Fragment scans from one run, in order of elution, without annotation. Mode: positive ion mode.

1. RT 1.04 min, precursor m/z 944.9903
Dominant, over 50% at m/z 360.806, 370.748, 724.530, 911.655, 944.990.
Major, 20 to 50% at m/z 384.796, 389.156, 428.693, 533.956, 608.618, 644.011, 645.849, 667.477, 668.484, 806.490, 808.009, 814.566, 887.609.

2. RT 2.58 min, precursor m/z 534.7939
Dominant, over 50% at m/z 127.071, 155.069.
Major, 20 to 50% at m/z 126.038, 195.103, 244.118, 252.126, 360.703, 380.224, 409.238, 457.757, 526.298.
Minor, 5 to 20% at m/z 147.065, 156.072, 167.102, 304.144, 304.851, 349.181, 409.731, 449.743, 458.263, 477.275, 506.773.

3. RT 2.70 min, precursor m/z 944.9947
Dominant, over 50% at m/z 244.119, 337.091, 360.991, 397.015, 607.011, 656.385, 698.880, 758.726, 796.754, 803.981, 823.442, 831.665, 907.681, 944.992.
Major, 20 to 50% at m/z 292.096, 452.044, 454.105, 572.954, 703.539, 730.670, 762.789, 871.920.

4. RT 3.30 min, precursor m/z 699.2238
Dominant, over 50% at m/z 160.029.
Major, 20 to 50% at m/z 350.110, 396.081.
Minor, 5 to 20% at m/z 60.967, 110.054, 161.034, 162.028, 186.075, 186.111, 191.072, 231.087, 278.067, 323.858, 331.114, 347.177, 394.077, 463.767, 470.065, 478.755, 503.962, 518.919, 653.297.

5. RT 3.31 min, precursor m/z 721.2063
Dominant, over 50% at m/z 372.094.
Major, 20 to 50% at m/z 294.115.
Minor, 5 to 20% at m/z 110.058, 135.023, 161.045, 182.008, 191.068, 206.990, 213.059, 213.081, 229.145, 266.121, 291.105, 298.069, 321.130, 372.169, 373.104, 373.163, 374.098, 442.157, 512.198, 623.022.

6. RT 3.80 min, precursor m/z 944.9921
Dominant, over 50% at m/z 198.857, 260.101, 361.905, 377.905, 380.243, 390.715, 425.066, 476.135, 479.111, 487.160, 492.960, 528.943, 529.117, 616.776, 644.910, 685.782, 696.003, 764.810, 798.196, 817.070, 850.024, 944.993.

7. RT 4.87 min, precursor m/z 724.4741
Dominant, over 50% at m/z 437.190.
Major, 20 to 50% at m/z 438.194.
Minor, 5 to 20% at m/z 207.016, 310.266, 311.260, 439.196, 440.204.
Trace, up to 5% at m/z 233.906, 288.284.

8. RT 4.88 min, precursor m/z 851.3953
Dominant, over 50% at m/z 437.189.
Major, 20 to 50% at m/z 438.194.
Minor, 5 to 20% at m/z 168.037, 175.028, 176.095, 184.068, 226.152, 237.082, 275.745, 299.254, 355.115, 413.700, 438.254, 441.176, 444.942, 448.016, 453.186, 598.645, 734.835, 738.817, 798.011, 807.993.

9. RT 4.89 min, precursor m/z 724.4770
Dominant, over 50% at m/z 437.188.
Major, 20 to 50% at m/z 438.193.
Minor, 5 to 20% at m/z 270.992, 284.914, 308.751, 310.270, 322.139, 330.998, 335.239, 350.918, 350.999, 386.791, 433.812, 435.185, 439.198, 441.211, 447.213, 542.486, 544.945, 630.507, 630.942, 666.473.

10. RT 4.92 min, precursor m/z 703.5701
Dominant, over 50% at m/z 184.062.
Major, 20 to 50% at m/z 288.281.
Minor, 5 to 20% at m/z 129.049, 134.859, 143.108, 155.060, 184.088, 185.064, 186.068, 275.052, 279.268, 314.143, 345.150, 345.870, 364.155, 384.858, 386.724, 387.213, 390.983, 437.193, 475.060, 703.562.

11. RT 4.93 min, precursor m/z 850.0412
Dominant, over 50% at m/z 437.189.
Major, 20 to 50% at m/z 438.192.
Minor, 5 to 20% at m/z 132.073, 184.069, 194.233, 194.915, 214.240, 227.190, 240.119, 306.958, 373.055, 415.211, 424.869, 426.670, 482.192, 498.679, 581.896, 583.148, 635.589, 637.008, 793.048, 807.981.

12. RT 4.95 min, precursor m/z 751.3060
Dominant, over 50% at m/z 437.190.
Major, 20 to 50% at m/z 438.196.
Minor, 5 to 20% at m/z 109.845, 127.074, 176.050, 184.060, 188.060, 198.853, 239.143, 282.219, 302.827, 312.873, 338.128, 338.154, 376.087, 427.089, 434.922, 436.208, 439.198, 486.910, 488.705, 652.017.

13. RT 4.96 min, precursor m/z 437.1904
Dominant, over 50% at m/z 437.190.
Major, 20 to 50% at m/z 303.112.
Minor, 5 to 20% at m/z 98.082, 116.049, 119.069, 134.988, 214.083, 229.072, 241.081, 262.978, 266.018, 268.852, 273.103, 286.110, 302.139, 319.863, 332.925, 338.055, 338.099, 368.126.
Trace, up to 5% at m/z 235.124, 373.866.

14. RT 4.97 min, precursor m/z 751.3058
Dominant, over 50% at m/z 437.191.
Major, 20 to 50% at m/z 337.096, 438.194.
Minor, 5 to 20% at m/z 98.901, 102.037, 121.086, 176.052, 184.050, 188.977, 210.105, 212.101, 249.173, 320.977, 333.313, 339.098, 340.248, 360.874, 400.994, 415.210, 432.695, 439.193, 482.739.

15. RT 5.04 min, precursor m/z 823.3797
Dominant, over 50% at m/z 437.190.
Major, 20 to 50% at m/z 438.192.
Minor, 5 to 20% at m/z 409.172.
Trace, up to 5% at m/z 410.178, 439.195.

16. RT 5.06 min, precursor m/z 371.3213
Dominant, over 50% at m/z 268.254.
Major, 20 to 50% at m/z 269.256.
Minor, 5 to 20% at m/z 85.083, 91.036, 95.067, 100.882, 113.116, 114.089, 119.070, 135.842, 149.043, 162.932, 183.939, 188.131, 209.014, 211.193, 226.875, 236.874, 269.293, 289.043, 311.120, 349.221.

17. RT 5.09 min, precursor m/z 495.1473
Dominant, over 50% at m/z 437.191.
Minor, 5 to 20% at m/z 84.062, 87.880, 132.991, 133.076, 185.000, 258.094, 262.894, 270.305, 418.883, 437.130, 438.192, 439.199.
Trace, up to 5% at m/z 121.086, 176.053, 233.772, 269.058, 304.164, 345.161, 410.890, 440.215, 440.436.

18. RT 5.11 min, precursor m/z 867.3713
Dominant, over 50% at m/z 453.164.
Major, 20 to 50% at m/z 454.167.
Minor, 5 to 20% at m/z 437.186, 455.165, 456.163.

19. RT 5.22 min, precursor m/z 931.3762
Dominant, over 50% at m/z 517.172.
Major, 20 to 50% at m/z 518.171.
Minor, 5 to 20% at m/z 140.059, 142.052, 239.017, 286.995, 311.127, 379.174, 419.979, 436.923, 437.192, 438.187, 457.938, 499.785, 516.115, 517.294, 519.163, 519.766, 520.169, 536.223, 884.349, 922.002.

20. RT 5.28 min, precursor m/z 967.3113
Dominant, over 50% at m/z 437.189.
Minor, 5 to 20% at m/z 228.123, 240.890, 314.002, 333.023, 350.883, 438.193, 439.184, 511.110, 518.756, 530.131, 549.093, 551.090, 552.082, 555.033, 735.573.
Trace, up to 5% at m/z 380.061, 415.230, 460.549, 507.131, 550.091, 922.022.

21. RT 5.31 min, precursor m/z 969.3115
Dominant, over 50% at m/z 437.191.
Major, 20 to 50% at m/z 438.193.
Minor, 5 to 20% at m/z 129.083, 142.932, 225.097, 273.284, 324.839, 436.969, 438.121, 438.243, 439.194, 440.892, 461.168, 504.163, 513.118, 515.119, 516.142, 539.206, 544.203, 553.026, 583.187, 925.247.

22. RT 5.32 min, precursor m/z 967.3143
Dominant, over 50% at m/z 437.190.
Major, 20 to 50% at m/z 438.190.
Minor, 5 to 20% at m/z 169.044, 233.065, 356.049, 357.141, 437.266, 440.767, 471.165, 511.113, 514.107, 535.111, 547.092, 549.092, 551.127, 551.168, 555.118, 557.136, 558.143, 765.312, 802.437, 865.587.

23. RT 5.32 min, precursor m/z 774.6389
Dominant, over 50% at m/z 184.062.
Major, 20 to 50% at m/z 437.192.
Minor, 5 to 20% at m/z 98.964, 171.157, 185.064, 209.017, 298.955, 299.072, 341.294, 354.217, 358.147, 359.203, 360.142, 365.127, 416.203, 420.036, 438.188, 439.199, 489.137, 579.530, 666.493, 741.306.

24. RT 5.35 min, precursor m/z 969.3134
Dominant, over 50% at m/z 437.191.
Minor, 5 to 20% at m/z 120.062, 274.196, 295.084, 325.197, 337.661, 351.219, 356.068, 364.915, 377.137, 415.911, 428.377, 438.189, 438.271, 439.197, 440.183, 512.132, 513.144, 552.116, 553.939, 726.122, 914.204.

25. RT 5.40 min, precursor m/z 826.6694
Dominant, over 50% at m/z 184.060.
Major, 20 to 50% at m/z 437.191.
Minor, 5 to 20% at m/z 118.876, 167.005, 200.104, 255.044, 264.257, 303.115, 304.140, 311.113, 320.863, 357.133, 408.308, 415.234, 438.194, 439.199, 587.081, 589.164, 625.376, 641.572, 723.156, 826.666.

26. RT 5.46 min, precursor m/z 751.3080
Dominant, over 50% at m/z 337.099, 437.191.
Major, 20 to 50% at m/z 438.195.
Minor, 5 to 20% at m/z 51.929, 98.117, 177.093, 184.057, 187.872, 208.891, 299.172, 303.116, 304.144, 318.776, 323.096, 338.103, 430.993, 436.412, 439.197, 446.856, 526.062, 659.036, 737.078.

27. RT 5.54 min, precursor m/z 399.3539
Dominant, over 50% at m/z 296.289.
Minor, 5 to 20% at m/z 97.084, 98.080, 109.082, 173.116, 178.990, 220.111, 255.120, 264.021, 287.045, 295.193, 296.339, 297.292, 297.317, 298.304, 299.168, 319.102, 331.153, 379.286, 397.249.

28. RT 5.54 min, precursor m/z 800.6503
Dominant, over 50% at m/z 184.062.
Major, 20 to 50% at m/z 219.165.
Minor, 5 to 20% at m/z 130.077, 140.856, 176.052, 184.093, 314.150, 317.241, 339.277, 385.826, 389.996, 392.949, 394.093, 437.192, 438.187, 468.019, 541.081, 576.461, 595.419, 607.549, 668.911, 686.032.

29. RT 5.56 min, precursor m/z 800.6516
Dominant, over 50% at m/z 184.063.
Major, 20 to 50% at m/z 219.165, 437.179.
Minor, 5 to 20% at m/z 140.050, 140.106, 140.132, 176.050, 185.066, 194.987, 204.077, 303.980, 339.269, 341.319, 428.067, 486.966, 496.882, 518.307, 542.478, 683.581, 725.565, 775.219, 800.648.

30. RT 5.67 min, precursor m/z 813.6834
Dominant, over 50% at m/z 184.062.
Major, 20 to 50% at m/z 185.062.
Minor, 5 to 20% at m/z 115.862, 120.953, 134.986, 136.132, 163.026, 168.058, 184.033, 185.081, 186.064, 186.092, 187.099, 207.989, 264.258, 371.148, 407.184, 408.174, 484.089, 510.899, 629.570, 630.607.

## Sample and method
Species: Homo sapiens
MS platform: maXis
Preparation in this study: Sputum thawed, extracted with ethyl acetate/methanol or ethanol, diluted in methanol with ampicillin standard; UPLC Kinetex C18 column, 0.1% formic acid water/acetonitrile gradient, Bruker maXis impact qTOF.
Method: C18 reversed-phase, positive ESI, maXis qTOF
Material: mouth rinse
Project: Cross Sectional CF Sputum Samples
